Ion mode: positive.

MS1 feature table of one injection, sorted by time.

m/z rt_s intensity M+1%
443.324 932 1.5e1 -
537.521 933 4.5e1 -
666.700 933 3.1e1 -
665.673 933 2.7e1 -
519.461 933 2.1e1 -
571.511 933 1.7e1 -
113.518 933 1.5e1 -
109.519 933 1.2e1 -
112.113 933 1.1e1 -
646.633 933 6.1e1 -
630.603 933 5.2e1 -
633.622 933 4.3e1 -
649.648 933 3.7e1 -
652.662 933 3.5e1 -
659.634 933 2.8e1 -
600.551 934 6.0e1 -
223.988 934 5.3e1 -
480.447 934 4.3e1 -
690.690 934 3.6e1 -
654.601 934 3.3e1 -
714.689 934 3.2e1 -
615.562 934 3.2e1 -
500.507 934 2.6e1 -
545.485 934 1.4e1 -
746.733 934 1.3e1 -
274.901 934 1.1e1 -
577.542 934 5.5e1 -
484.485 934 4.8e1 -
542.556 934 4.3e1 -
547.495 934 3.8e1 -
575.538 934 3.6e1 -
635.627 934 3.5e1 -
458.472 934 2.5e1 -
456.451 934 1.9e1 -
493.454 934 1.8e1 -
494.466 935 5.8e1 -
551.535 935 5.7e1 -
546.495 935 5.4e1 -
676.671 935 5.2e1 -
621.617 935 5.0e1 -
605.580 935 4.9e1 -
586.526 935 4.9e1 -
670.611 935 3.2e1 -
478.438 935 2.7e1 -
165.994 935 2.7e1 -
559.503 935 2.7e1 -
156.989 935 1.2e1 -
567.565 935 5.5e1 -
523.504 935 4.9e1 -
145.955 935 4.9e1 -
509.489 935 3.5e1 -
601.548 935 3.4e1 -
613.585 935 3.4e1 -
625.640 935 3.2e1 -
653.660 935 3.1e1 -
471.328 935 2.2e1 -
655.577 935 1.9e1 -
736.671 935 1.4e1 -
505.271 935 1.4e1 -
249.917 935 1.4e1 -
593.583 936 6.2e1 -
492.455 936 3.3e1 -
631.588 936 2.9e1 -
138.975 936 2.4e1 -
456.461 936 2.3e1 -
662.654 936 6.9e1 50
672.647 936 4.0e1 -
587.526 936 2.9e1 -
483.471 936 2.6e1 -
533.480 936 2.5e1 -
136.023 936 1.6e1 -
284.910 936 1.6e1 -
644.614 937 6.5e1 -
584.506 937 3.1e1 -
677.680 937 2.8e1 -
701.672 937 2.2e1 -
698.652 937 2.1e1 -
577.552 937 5.6e1 -
638.654 937 5.4e1 -
544.490 937 4.3e1 -
597.613 937 3.8e1 -
556.583 937 3.4e1 -
480.460 937 3.3e1 -
712.678 937 2.4e1 -
602.569 938 7.1e1 -
565.554 938 6.0e1 -
647.621 938 4.7e1 -
633.613 938 4.6e1 -
561.515 938 3.5e1 -
684.636 938 3.3e1 -
675.658 938 3.1e1 -
706.705 938 3.0e1 -
531.471 938 2.6e1 -
530.478 938 2.5e1 -
579.558 938 5.5e1 -
676.673 938 5.4e1 -
468.458 938 3.6e1 -
531.425 938 2.5e1 -
136.018 938 1.1e1 -
482.475 939 5.7e1 -
688.671 939 5.0e1 -
555.573 939 4.4e1 -
704.695 939 4.1e1 -
142.990 939 3.3e1 -
483.466 939 1.9e1 -
734.712 939 1.3e1 -
496.487 939 6.5e1 -
546.505 939 6.2e1 -
563.536 939 5.8e1 -
537.522 939 5.1e1 -
507.471 939 2.8e1 -
515.539 939 1.6e1 -
729.711 939 1.5e1 -
183.963 939 1.4e1 -
539.538 940 5.8e1 -
658.631 940 5.5e1 -
629.585 940 3.6e1 -
615.563 940 3.5e1 -
661.628 940 3.1e1 -
504.453 940 3.1e1 -
643.603 940 2.7e1 -
664.674 940 5.2e1 -
621.599 940 5.0e1 -
601.542 940 3.5e1 -
583.594 940 3.5e1 -
507.273 940 1.8e1 -
652.664 941 6.7e1 -
700.673 941 4.1e1 -
528.536 941 4.0e1 -
527.528 941 3.6e1 -
698.666 941 3.0e1 -
545.480 941 1.8e1 -
355.289 941 1.5e1 -
756.726 941 1.4e1 -
645.616 941 3.7e1 -
513.528 941 3.0e1 -
472.487 941 2.1e1 -
453.790 941 1.9e1 -
105.956 941 1.4e1 -
610.629 942 7.1e1 -
551.539 942 5.8e1 -
690.692 942 4.4e1 -
186.983 942 3.7e1 -
243.883 942 2.9e1 -
149.941 942 1.1e1 -
554.428 942 1.1e1 -
498.503 942 6.4e1 -
549.519 942 4.5e1 -
597.616 942 4.4e1 -
694.695 942 3.9e1 -
480.445 942 3.3e1 -
691.684 942 3.1e1 -
470.473 942 3.1e1 -
677.675 942 2.9e1 -
558.503 943 4.6e1 -
427.311 943 3.2e1 -
468.451 943 3.0e1 -
110.018 943 2.2e1 -
457.321 943 1.5e1 -
306.893 943 1.4e1 -
544.485 943 4.5e1 -
625.639 943 4.3e1 -
702.685 943 3.3e1 -
521.478 943 3.2e1 -
158.964 943 2.8e1 -
695.738 943 1.3e1 -
101.969 943 1.0e1 -
497.479 944 2.8e1 -
689.671 944 2.3e1 -
685.627 944 2.3e1 -
742.727 944 1.8e1 -
505.453 944 1.7e1 -
430.905 944 1.6e1 -
739.699 944 1.4e1 -
664.662 944 6.1e1 -
492.456 944 3.6e1 -
136.022 944 1.8e1 -
520.488 945 7.2e1 -
565.546 945 7.1e1 -
546.499 945 6.6e1 -
607.604 945 5.9e1 -
686.649 945 4.5e1 -
529.375 945 3.3e1 -
516.442 945 3.2e1 -
599.520 945 3.0e1 -
571.587 945 2.0e1 -
464.412 945 1.5e1 -
591.566 945 6.5e1 -
182.965 945 5.6e1 -
158.968 945 3.6e1 -
500.513 945 2.8e1 -
585.504 945 2.3e1 -
341.268 945 2.0e1 -
407.337 946 5.3e1 -
533.479 946 2.7e1 -
696.664 946 2.4e1 -
734.732 946 2.4e1 -
568.440 946 2.1e1 -
516.462 946 1.5e1 -
507.466 946 3.1e1 -
485.492 946 2.3e1 -
579.561 947 7.1e1 -
644.604 947 6.4e1 55
595.598 947 5.6e1 -
141.982 947 5.5e1 -
674.650 947 5.4e1 -
589.559 947 4.8e1 -
482.463 947 4.5e1 -
523.507 947 4.1e1 -
502.437 947 1.9e1 -
621.613 947 6.4e1 -
688.665 947 5.0e1 -
651.656 947 3.8e1 -
706.713 947 3.6e1 -
698.645 947 2.8e1 -
102.085 947 2.4e1 -
699.661 947 2.4e1 -
614.558 948 5.7e1 -
649.646 948 4.5e1 -
678.679 948 4.4e1 -
583.603 948 3.4e1 -
499.494 948 2.7e1 -
573.390 948 1.9e1 -
572.516 948 4.8e1 -
535.490 948 3.8e1 -
521.480 948 3.4e1 -
165.991 948 2.1e1 -
583.491 948 1.5e1 -
574.525 949 7.0e1 -
553.547 949 5.7e1 -
611.622 949 3.9e1 -
559.496 949 3.1e1 -
707.710 949 1.8e1 -
355.283 949 1.7e1 -
114.020 949 1.2e1 -
638.653 949 7.1e1 -
537.517 949 5.2e1 -
589.546 949 4.5e1 -
601.558 949 3.2e1 -
685.640 949 2.2e1 -
454.444 949 2.1e1 -
265.963 949 1.9e1 -
599.611 949 1.9e1 -
136.019 949 1.8e1 -
170.100 949 1.6e1 -
595.605 950 5.8e1 -
569.578 950 5.6e1 -
586.541 950 5.2e1 -
525.516 950 5.0e1 -
542.566 950 5.0e1 -
659.636 950 3.8e1 -
545.471 950 1.9e1 -
738.668 950 1.5e1 -
223.986 950 3.4e1 -
603.570 951 4.9e1 -
642.592 951 4.7e1 -
631.604 951 4.2e1 -
561.516 951 4.2e1 -
441.320 951 4.0e1 -
500.520 951 2.3e1 -
515.343 951 1.2e1 -
567.566 951 6.9e1 -
508.487 951 6.7e1 -
619.593 951 5.8e1 -
623.625 951 5.3e1 -
539.532 951 5.1e1 -
690.691 951 4.8e1 -
679.675 951 3.0e1 -
478.437 951 2.5e1 -
746.748 951 2.2e1 -
498.903 951 1.5e1 -
140.996 952 5.0e1 -
702.687 952 4.5e1 61
744.716 952 1.8e1 -
621.623 952 5.6e1 -
600.551 952 5.5e1 -
598.612 952 4.7e1 -
672.646 952 4.4e1 -
670.629 952 4.3e1 56
558.505 952 4.3e1 -
571.496 952 2.2e1 -
752.698 952 1.6e1 -
698.661 953 3.4e1 -
521.491 953 3.4e1 -
158.970 953 3.3e1 -
513.516 953 3.0e1 -
502.431 953 1.7e1 -
110.016 953 1.5e1 -
442.876 953 1.4e1 -
457.317 953 1.4e1 -
751.528 953 1.2e1 -
469.464 953 1.2e1 -
572.521 953 5.4e1 -
555.565 953 5.3e1 -
480.457 953 3.8e1 -
547.503 953 3.5e1 -
142.991 953 2.9e1 -
713.678 953 1.3e1 -
569.584 954 5.3e1 -
561.512 954 4.7e1 -
482.470 954 4.7e1 -
673.641 954 4.0e1 -
145.955 954 3.6e1 -
748.711 954 1.8e1 -
560.513 954 7.0e1 -
672.637 954 4.9e1 -
692.706 954 4.3e1 -
684.642 954 3.6e1 -
466.441 954 3.4e1 -
585.521 954 2.0e1 -
471.340 954 1.9e1 -
609.613 955 6.2e1 -
338.342 955 5.6e1 -
649.641 955 5.3e1 -
102.089 955 2.5e1 -
664.667 955 6.4e1 -
583.594 955 5.0e1 -
182.963 955 4.9e1 -
506.474 955 4.7e1 -
146.979 955 3.9e1 -
714.683 955 3.2e1 -
730.720 955 2.8e1 -
717.711 955 1.8e1 -
476.433 955 1.6e1 -
591.569 956 6.0e1 -
558.506 956 4.0e1 -
544.483 956 3.2e1 -
509.491 956 3.0e1 -
720.720 956 2.9e1 -
593.585 956 6.8e1 -
700.678 956 3.9e1 -
714.698 956 3.6e1 -
689.668 956 2.8e1 -
399.304 956 2.4e1 -
705.699 956 2.2e1 -
543.442 956 1.6e1 -
683.736 956 1.3e1 -
681.590 956 1.1e1 -
496.487 957 6.1e1 -
586.535 957 5.1e1 -
494.464 957 5.0e1 -
743.718 957 1.3e1 -
605.574 957 6.0e1 -
539.538 957 5.3e1 -
532.482 957 5.2e1 -
702.693 957 4.8e1 -
700.667 957 4.1e1 -
146.982 957 3.7e1 -
675.647 957 3.1e1 -
470.461 957 2.7e1 -
492.454 957 2.7e1 -
504.451 957 2.3e1 -
442.318 957 1.9e1 -
449.362 957 1.5e1 -
674.658 958 6.2e1 -
658.616 958 5.8e1 -
530.463 958 2.4e1 -
676.669 958 7.0e1 -
591.562 958 6.1e1 -
600.543 958 5.7e1 -
635.617 958 5.4e1 -
140.996 958 4.6e1 -
598.511 958 3.3e1 -
696.649 958 2.3e1 -
499.501 958 2.0e1 -
283.224 958 1.5e1 -
112.108 958 1.1e1 -
114.013 958 1.1e1 -
284.917 958 1.0e1 -
581.584 959 7.1e1 -
672.645 959 5.4e1 -
527.545 959 3.0e1 -
705.714 959 2.9e1 -
724.673 959 1.9e1 -
103.960 959 1.8e1 -
605.887 959 1.6e1 -
398.297 959 1.4e1 -
186.151 959 1.3e1 -
565.551 959 6.9e1 -
633.602 959 5.9e1 -
617.587 959 5.1e1 -
549.519 959 5.0e1 -
111.520 959 4.4e1 -
694.691 959 4.3e1 -
511.504 959 3.4e1 -
727.696 959 1.7e1 -
690.692 960 5.0e1 -
528.546 960 4.2e1 -
663.661 960 4.1e1 -
407.332 960 3.4e1 -
706.693 960 3.2e1 -
712.672 960 2.9e1 -
513.528 960 2.9e1 -
687.656 960 2.8e1 -
492.457 960 2.7e1 -
458.476 960 1.8e1 -
102.094 960 1.4e1 -
607.604 960 6.7e1 -
666.675 960 6.4e1 -
563.538 960 5.8e1 -
